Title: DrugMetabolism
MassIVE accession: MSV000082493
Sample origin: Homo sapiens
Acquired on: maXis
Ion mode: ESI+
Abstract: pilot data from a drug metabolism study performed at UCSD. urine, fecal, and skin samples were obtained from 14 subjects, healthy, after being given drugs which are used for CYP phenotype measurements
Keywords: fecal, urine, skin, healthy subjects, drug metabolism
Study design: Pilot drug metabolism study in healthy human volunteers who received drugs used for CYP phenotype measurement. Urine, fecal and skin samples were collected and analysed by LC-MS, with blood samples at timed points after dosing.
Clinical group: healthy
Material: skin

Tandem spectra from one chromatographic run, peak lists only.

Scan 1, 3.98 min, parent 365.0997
# dominant (above 50% of base peak)
365.103
# major (20-50%)
180.989
# minor (5-20%)
311.124	341.096	363.174	363.213	363.257
# trace (below 5%)
117.085	125.056	127.070	135.116	168.062	170.104	191.130	198.998	206.120	214.993	223.012	225.116	237.131	239.107	243.085	243.102	247.089	250.143	256.104	263.196	289.011	291.151	291.187	303.147	305.165	315.148	327.198	347.224	349.167

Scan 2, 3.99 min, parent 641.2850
# dominant (above 50% of base peak)
641.287
# major (20-50%)
227.129	453.175	454.177	639.329	639.378
# minor (5-20%)
125.094	165.092	182.119	207.102	209.115	223.136	245.068	249.036	263.088	273.203	283.084	305.156	325.197	365.138	389.141	409.160	415.156	417.197	429.227	435.209	439.281	467.238	523.241	568.334	572.652	579.247	622.286	623.248	638.363	638.410

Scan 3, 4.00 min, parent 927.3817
# dominant (above 50% of base peak)
927.382
# minor (5-20%)
867.368	868.363
# trace (below 5%)
167.083	171.072	183.115	247.161	261.154	365.219	367.180	393.134	397.187	425.241	485.242	507.228	548.381	567.272	614.052	621.319	627.274	687.295	705.306	708.697	747.319	748.337	807.337	808.347	853.533	869.362	870.361	923.367	923.452	925.291	925.365	925.436	925.550

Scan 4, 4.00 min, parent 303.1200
# dominant (above 50% of base peak)
303.120
# minor (5-20%)
81.063	135.070	182.839	241.866	267.146
# trace (below 5%)
83.080	99.072	135.941	138.098	143.971	149.095	165.004	165.134	209.117	213.124	233.069	240.129	242.250	243.099	245.056	249.148	259.168	261.101	267.113	277.214	282.151	286.269	291.117	295.176	301.094	301.153

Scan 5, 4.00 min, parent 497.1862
# dominant (above 50% of base peak)
497.179
# minor (5-20%)
277.071
# trace (below 5%)
85.027	105.027	105.067	123.114	129.048	139.067	149.057	157.097	167.103	168.107	205.115	220.082	224.134	241.131	243.114	261.110	278.070	338.138	344.151	371.202	375.147	414.153	423.232	437.202	449.547	477.253	478.304	483.312	494.232	494.287	495.146	495.232	495.260	495.297

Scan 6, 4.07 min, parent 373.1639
# dominant (above 50% of base peak)
373.162
# minor (5-20%)
110.948	131.087	371.275
# trace (below 5%)
79.050	85.056	123.115	128.113	149.061	150.059	157.037	161.097	179.140	183.109	207.058	209.092	229.154	230.099	233.003	255.164	259.229	268.264	274.147	277.165	288.346	303.314	313.064	320.016	324.345	328.753	330.010	337.255	338.998	340.198	348.665	357.231

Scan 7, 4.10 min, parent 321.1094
# dominant (above 50% of base peak)
321.110
# minor (5-20%)
97.099	166.075	173.078	199.122	246.141	263.102	301.221	319.195
# trace (below 5%)
114.051	121.020	123.079	133.064	145.080	169.047	179.003	196.997	206.079	257.067	259.216	261.108	274.090	282.041	285.044	292.356	299.054	301.129	303.224	305.172	319.161

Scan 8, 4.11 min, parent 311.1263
# dominant (above 50% of base peak)
311.128
# major (20-50%)
249.221	277.219	293.208
# minor (5-20%)
83.076	91.049	97.090	99.076	109.060	111.075	125.094	133.088	137.056	137.092	141.122	142.934	146.095	147.079	149.093	155.100	161.130	179.092	195.136	206.974	209.137	223.105	244.957	250.191	250.218	275.196	291.186	295.225	295.250	298.673	309.146	309.185

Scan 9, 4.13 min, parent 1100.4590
# dominant (above 50% of base peak)
1100.462
# minor (5-20%)
1039.449	1040.442
# trace (below 5%)
207.117	223.107	233.143	263.126	315.222	340.216	349.202	477.265	527.329	539.103	597.312	599.264	603.231	622.021	642.884	712.490	739.326	739.842	791.445	800.379	822.682	831.361	833.414	860.385	860.930	883.523	919.404	946.503	965.564	975.892	980.396	1097.423	1098.574

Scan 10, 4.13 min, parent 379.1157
# dominant (above 50% of base peak)
379.118
# minor (5-20%)
118.045	127.065	135.079	137.052	137.085	143.072	147.056	147.082	150.066	167.112	169.088	191.079	191.153	199.125	235.047	236.173	236.245	239.107	263.146	271.095	273.184	279.187	281.141	303.194	305.277	332.027	335.306	341.034	343.245	377.226	377.264	377.296
# trace (below 5%)
109.056	113.963	183.124

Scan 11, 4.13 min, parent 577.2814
# dominant (above 50% of base peak)
311.123	337.104
# major (20-50%)
261.111	338.105	365.139
# minor (5-20%)
142.934	163.075	177.119	193.131	229.131	249.155	275.128	285.142	312.138	313.133	329.138	338.140	339.125	363.212	405.241	433.249	461.244	574.311	575.307	575.357
# trace (below 5%)
115.051	121.058	221.129	307.115	330.326	343.240	373.308	377.174	393.221	476.653	557.373

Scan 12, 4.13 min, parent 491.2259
# dominant (above 50% of base peak)
491.226
# minor (5-20%)
129.048	167.108	181.117	193.160	221.119	243.179	271.106	275.183	289.217	357.255	365.206	399.271	403.244	437.376	451.277	488.333	489.288
# trace (below 5%)
102.080	127.110	163.052	165.052	165.131	277.182	297.176	307.143	317.156	337.139	369.191	390.209	393.202	427.205	471.335	473.358	475.310	488.794

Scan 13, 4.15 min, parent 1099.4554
# dominant (above 50% of base peak)
1099.455
# trace (below 5%)
171.079	195.119	239.149	309.144	340.217	357.221	359.189	363.727	387.249	417.234	463.295	473.672	477.262	598.310	679.210	679.297	679.335	698.332	739.335	790.386	871.356	889.468	919.388	920.338	943.944	979.401	1039.440	1040.421	1040.491	1041.452	1042.481	1082.875	1095.534	1096.503	1097.505

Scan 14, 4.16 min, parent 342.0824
# dominant (above 50% of base peak)
105.029	149.057	283.026
# minor (5-20%)
150.058	163.074	182.972	238.998	265.015	267.019	281.029	284.029	285.026	340.115	342.081
# trace (below 5%)
220.990	240.001

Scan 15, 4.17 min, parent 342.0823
# dominant (above 50% of base peak)
105.029	149.057	283.026
# minor (5-20%)
106.033	150.061	163.072	212.982	238.999	265.016	267.013	281.032	284.027	285.026	340.117	342.083
# trace (below 5%)
182.972	220.988	237.003

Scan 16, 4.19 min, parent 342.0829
# dominant (above 50% of base peak)
105.029	149.057	283.026
# major (20-50%)
163.072	342.081
# minor (5-20%)
106.034	150.060	212.984	239.000	265.016	267.020	281.028	284.025	285.026	340.112
# trace (below 5%)
151.065	194.972	200.982	218.999	240.005	286.032

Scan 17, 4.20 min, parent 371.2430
# dominant (above 50% of base peak)
371.244
# minor (5-20%)
125.093	127.108	149.056	171.099	189.110	227.126	369.387
# trace (below 5%)
83.082	85.060	105.031	108.993	113.055	135.080	137.094	143.101	161.121	197.012	217.165	222.044	225.040	225.070	241.036	252.072	257.093	271.090	272.132	286.109	294.126	319.105	324.220	324.328	352.313	369.216	369.247	369.296

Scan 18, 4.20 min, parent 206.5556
# dominant (above 50% of base peak)
105.028
# minor (5-20%)
105.004	150.133	178.992	195.051	197.014

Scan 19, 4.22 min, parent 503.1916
# dominant (above 50% of base peak)
149.057
# minor (5-20%)
150.062	193.084	293.100	337.129
# trace (below 5%)
105.029	501.287

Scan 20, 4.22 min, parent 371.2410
# dominant (above 50% of base peak)
149.057	369.385	371.242
# major (20-50%)
324.327
# minor (5-20%)
81.070	99.042	107.080	125.095	135.116	155.107	163.075	171.098	176.997	189.068	189.106	193.153	201.145	243.211	253.152	258.012	259.027	268.265	270.199	281.142	282.221	283.144	291.105	314.936	325.335	327.156	333.200	335.268	358.210	361.697	369.282	369.313

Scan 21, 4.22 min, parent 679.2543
# dominant (above 50% of base peak)
337.106	365.136
# major (20-50%)
366.143
# minor (5-20%)
338.108	363.121	365.229	367.143	677.435
# trace (below 5%)
133.083	141.086	199.125	339.106	363.212	676.394

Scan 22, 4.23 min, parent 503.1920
# dominant (above 50% of base peak)
149.057
# major (20-50%)
193.086
# minor (5-20%)
105.028	150.059	293.099	337.130	501.277
# trace (below 5%)
501.334

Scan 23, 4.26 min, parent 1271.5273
# dominant (above 50% of base peak)
1271.528
# minor (5-20%)
1211.507
# trace (below 5%)
209.132	267.177	359.200	359.264	385.165	386.229	416.214	529.303	649.346	851.363	865.292	911.394	912.401	961.924	971.415	1031.450	1033.460	1091.491	1092.470	1093.455	1094.480	1151.464	1152.493	1153.446	1154.491	1211.370	1211.602	1212.506	1212.589	1213.523	1214.523	1253.477	1266.944	1267.569

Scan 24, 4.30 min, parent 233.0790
# dominant (above 50% of base peak)
233.076
# minor (5-20%)
131.972	156.068	209.073	215.025	218.120
# trace (below 5%)
105.028	200.122	215.146

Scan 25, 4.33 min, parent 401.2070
# dominant (above 50% of base peak)
401.206
# minor (5-20%)
399.307
# trace (below 5%)
90.093	99.076	100.082	105.030	124.027	124.961	133.973	158.043	163.072	169.039	179.048	204.108	213.045	251.200	251.267	264.161	271.078	281.166	287.171	289.087	339.193	345.159	356.175	357.996	358.996	361.146	363.228	363.695	370.000	370.234	381.311	384.262	399.216	399.259

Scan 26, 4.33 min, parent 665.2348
# dominant (above 50% of base peak)
337.104	351.121
# major (20-50%)
352.125
# minor (5-20%)
338.106
# trace (below 5%)
339.119	663.421

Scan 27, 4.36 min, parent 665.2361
# dominant (above 50% of base peak)
337.105	351.120
# major (20-50%)
338.107	352.123
# minor (5-20%)
353.130	663.424
# trace (below 5%)
97.062	317.181	335.207	662.380	662.421	663.346

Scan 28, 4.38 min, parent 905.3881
# dominant (above 50% of base peak)
905.385
# minor (5-20%)
209.124	455.176	485.250	561.343	845.374	901.483	901.531	902.526	903.473	903.530
# trace (below 5%)
95.047	211.133	225.166	279.125	367.238	373.068	381.753	395.191	395.730	423.226	438.735	454.284	495.363	515.341	533.265	556.321	569.295	597.279	605.278	633.244	681.292	718.429	785.347	845.446	846.384

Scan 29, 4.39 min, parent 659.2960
# dominant (above 50% of base peak)
345.180
# minor (5-20%)
337.107	346.185
# trace (below 5%)
338.110

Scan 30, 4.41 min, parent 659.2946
# dominant (above 50% of base peak)
345.180
# major (20-50%)
346.184
# minor (5-20%)
289.120	337.105	657.388
# trace (below 5%)
143.103	239.147	345.135	347.140	347.175	472.308

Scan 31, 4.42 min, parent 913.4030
# dominant (above 50% of base peak)
913.404
# minor (5-20%)
197.021	387.299	415.207	416.218	457.324	470.228	475.239	495.340	566.224	583.290	601.375	605.288	752.443	853.382	910.523	911.370	911.549	911.582
# trace (below 5%)
250.928	267.138	321.237	345.241	355.187	358.184	424.100	535.229	578.672	594.269	631.321	641.879	755.355	779.425	865.254	909.496	911.433

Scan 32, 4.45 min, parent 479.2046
# dominant (above 50% of base peak)
479.205
# minor (5-20%)
183.095	461.348	477.245	477.288	477.344
# trace (below 5%)
123.042	143.102	181.116	189.059	217.143	232.174	236.137	237.160	245.176	271.201	287.098	293.178	305.165	320.194	321.168	333.173	343.148	345.215	347.181	354.221	377.207	383.207	414.160	418.274	431.183	432.300	433.342	453.894	463.344	476.285

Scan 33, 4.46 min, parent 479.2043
# dominant (above 50% of base peak)
479.204
# minor (5-20%)
149.054	153.084	153.122	161.138	166.083	172.025	189.119	224.102	263.110	273.067	283.093	292.038	311.210	345.153	349.122	362.126	429.344	458.536	462.792	476.319	477.282	477.320
# trace (below 5%)
165.089	171.094	211.138	241.064	285.040	293.127	293.189	305.073	305.203	310.117	319.247	340.127	379.268

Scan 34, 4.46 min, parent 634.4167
# dominant (above 50% of base peak)
365.136	454.353
# major (20-50%)
632.374
# minor (5-20%)
142.083	154.083	155.092	177.111	293.206	310.278	366.142	424.349	436.342	455.341	456.367	461.239	631.391	632.878
# trace (below 5%)
122.897	165.093	215.175	233.152	243.158	291.193	335.199	337.104	367.151	437.349	452.220	464.256	472.362	474.344	505.276	631.289	631.341	632.325	632.427

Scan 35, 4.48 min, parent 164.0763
# dominant (above 50% of base peak)
105.029
# major (20-50%)
164.076
# minor (5-20%)
106.032

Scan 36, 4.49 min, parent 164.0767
# dominant (above 50% of base peak)
105.029
# major (20-50%)
164.076
# minor (5-20%)
106.033

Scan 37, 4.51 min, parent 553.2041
# dominant (above 50% of base peak)
553.205
# minor (5-20%)
149.056	333.095	551.314	551.567
# trace (below 5%)
88.044	121.056	124.078	133.084	149.089	150.061	155.096	163.074	165.088	166.091	177.110	188.098	193.084	199.121	221.130	254.146	315.186	334.098	385.230	407.202	493.241	522.647	522.792	544.292	549.816	549.995	550.076	550.314	550.628	551.449	551.657

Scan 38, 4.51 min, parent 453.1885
# dominant (above 50% of base peak)
453.189
# trace (below 5%)
83.082	108.082	137.126	139.080	154.059	157.082	165.128	189.117	217.102	227.178	245.133	247.154	252.016	263.205	270.143	288.265	291.113	317.140	317.195	321.253	325.027	331.149	341.235	349.207	367.233	370.190	374.170	389.298	415.305	417.295	436.164	439.424	451.181	451.254	451.307

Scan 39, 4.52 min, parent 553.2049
# dominant (above 50% of base peak)
553.205
# minor (5-20%)
333.096	551.320	551.569	551.659
# trace (below 5%)
89.055	102.066	121.061	124.079	133.082	134.086	135.086	146.088	149.055	165.089	177.110	188.101	210.115	243.143	265.169	334.099	388.300	432.170	495.251	537.347	549.982	550.322	550.412	550.567	550.629	550.820	550.959

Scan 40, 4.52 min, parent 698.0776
# dominant (above 50% of base peak)
698.075
# major (20-50%)
696.419
# minor (5-20%)
89.052	133.083	188.100	696.079
# trace (below 5%)
117.090	131.069	144.073	166.089	177.113	196.108	199.123	210.110	212.126	221.135	243.149	247.207	249.148	291.232	311.206	333.219	341.189	399.182	407.207	451.231	525.291	669.711	691.084	695.368	695.452
